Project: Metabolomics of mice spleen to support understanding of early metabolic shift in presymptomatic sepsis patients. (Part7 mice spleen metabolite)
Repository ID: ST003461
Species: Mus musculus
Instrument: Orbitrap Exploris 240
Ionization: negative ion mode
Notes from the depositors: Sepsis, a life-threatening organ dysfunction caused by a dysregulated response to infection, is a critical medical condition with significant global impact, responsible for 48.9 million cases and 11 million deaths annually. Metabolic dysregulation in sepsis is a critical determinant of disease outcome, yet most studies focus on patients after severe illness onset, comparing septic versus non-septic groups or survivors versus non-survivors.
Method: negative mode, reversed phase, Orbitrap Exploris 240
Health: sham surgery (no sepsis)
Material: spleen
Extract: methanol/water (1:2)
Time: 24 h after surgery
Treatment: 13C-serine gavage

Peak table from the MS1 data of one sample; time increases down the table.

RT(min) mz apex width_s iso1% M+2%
5.24 313.971 4.6e5 3 - -
5.24 402.113 2.7e5 3 18 -
5.24 474.142 2.3e5 3 - -
5.24 355.235 2.1e5 4 31 -
5.24 324.097 2.1e5 3 - -
5.24 286.026 2.0e5 3 - -
5.24 287.034 1.8e5 3 - -
5.24 267.075 1.6e5 3 - -
5.24 288.120 1.4e5 3 - -
5.24 277.005 1.3e5 3 - -
5.24 275.997 1.3e5 3 - -
5.24 312.982 1.3e5 3 - -
5.24 351.116 9.8e4 3 - -
5.24 303.078 9.5e4 3 - -
5.24 314.979 9.3e4 3 - -
5.24 143.119 8.8e4 3 - -
5.24 345.091 7.7e4 3 - -
5.24 297.086 7.0e4 3 - -
5.24 315.968 6.9e4 3 - -
5.24 201.088 6.6e4 4 - -
5.24 188.106 6.5e4 3 - -
5.24 231.099 6.3e4 3 - -
5.24 334.980 6.2e4 3 - -
5.24 373.209 5.8e4 3 - -
5.25 371.071 3.7e5 3 - -
5.25 257.078 1.8e5 3 - -
5.25 293.055 1.0e5 3 - -
5.25 375.102 6.0e4 3 - -
5.25 396.047 6.0e4 3 - -
5.25 373.246 5.8e4 3 - -
5.26 329.085 4.6e5 3 - -
5.26 633.111 2.9e5 3 27 26
5.26 667.281 2.5e5 3 29 -
5.26 334.077 2.3e5 3 - -
5.26 569.163 1.6e5 3 - -
5.26 555.169 1.6e5 3 - -
5.26 180.973 1.5e5 38 - -
5.26 366.014 1.5e5 4 - -
5.26 343.199 1.3e5 3 - -
5.26 343.995 1.2e5 52 - -
5.26 449.215 1.1e5 3 - -
5.26 401.991 9.9e4 3 - -
5.26 632.103 7.7e4 3 - -
5.26 392.951 5.9e4 3 - -
5.27 411.012 3.6e5 4 - -
5.27 400.983 1.4e5 5 - -
5.27 362.042 1.3e5 3 - -
5.27 390.954 9.6e4 5 - -
5.27 725.846 9.1e4 3 101 -
5.27 511.944 8.0e4 4 - -
5.27 646.307 6.6e4 3 - -
5.27 258.146 5.7e4 3 - -
5.28 249.136 8.7e4 3 - -
5.29 331.178 3.0e5 3 - -
5.29 375.969 3.0e5 3 - -
5.29 396.026 2.9e5 3 20 -
5.29 385.997 2.6e5 2 - -
5.29 215.868 2.1e5 4 - -
5.29 377.965 2.1e5 3 - -
5.29 125.873 1.6e5 4 - -
5.29 137.899 1.5e5 5 - -
5.29 217.866 1.4e5 4 - -
5.29 170.871 1.2e5 5 - -
5.29 183.848 1.2e5 5 - -
5.29 127.870 1.1e5 4 - -
5.29 340.141 8.7e4 3 - -
5.29 365.097 7.7e4 3 - -
5.29 790.385 6.8e4 3 - -
5.29 221.093 6.4e4 3 - -
5.30 344.183 3.8e5 3 16 -
5.30 233.096 2.9e5 3 - -
5.30 357.961 1.2e5 3 - -
5.30 321.985 8.2e4 3 - -
5.30 359.958 8.0e4 3 - -
5.30 659.302 7.9e4 3 - -
5.30 332.013 5.5e4 3 - -
5.31 342.002 4.6e5 3 - -
5.31 315.065 3.9e5 3 - -
5.31 341.013 3.8e5 3 - -
5.31 305.036 3.7e5 3 - -
5.31 522.172 3.6e5 3 30 -
5.31 343.010 3.0e5 3 - -
5.31 314.057 2.0e5 3 - -
5.31 180.900 1.6e5 5 - -
5.31 460.995 1.5e5 3 18 -
5.31 331.109 1.3e5 3 - -
5.31 304.028 1.3e5 3 - -
5.31 358.067 1.3e5 3 - -
5.31 307.033 1.2e5 3 - -
5.31 283.127 1.2e5 3 - -
5.31 317.065 1.2e5 3 - -
5.31 216.137 1.0e5 3 - -
5.31 364.019 8.1e4 3 - -
5.31 428.050 7.9e4 3 37 -
5.31 368.032 7.4e4 3 - -
5.31 373.040 6.7e4 3 - -
5.31 349.119 6.6e4 3 - -
5.31 171.150 6.5e4 3 - -
5.32 365.135 1.4e5 3 - -
5.32 329.133 1.1e5 3 - -
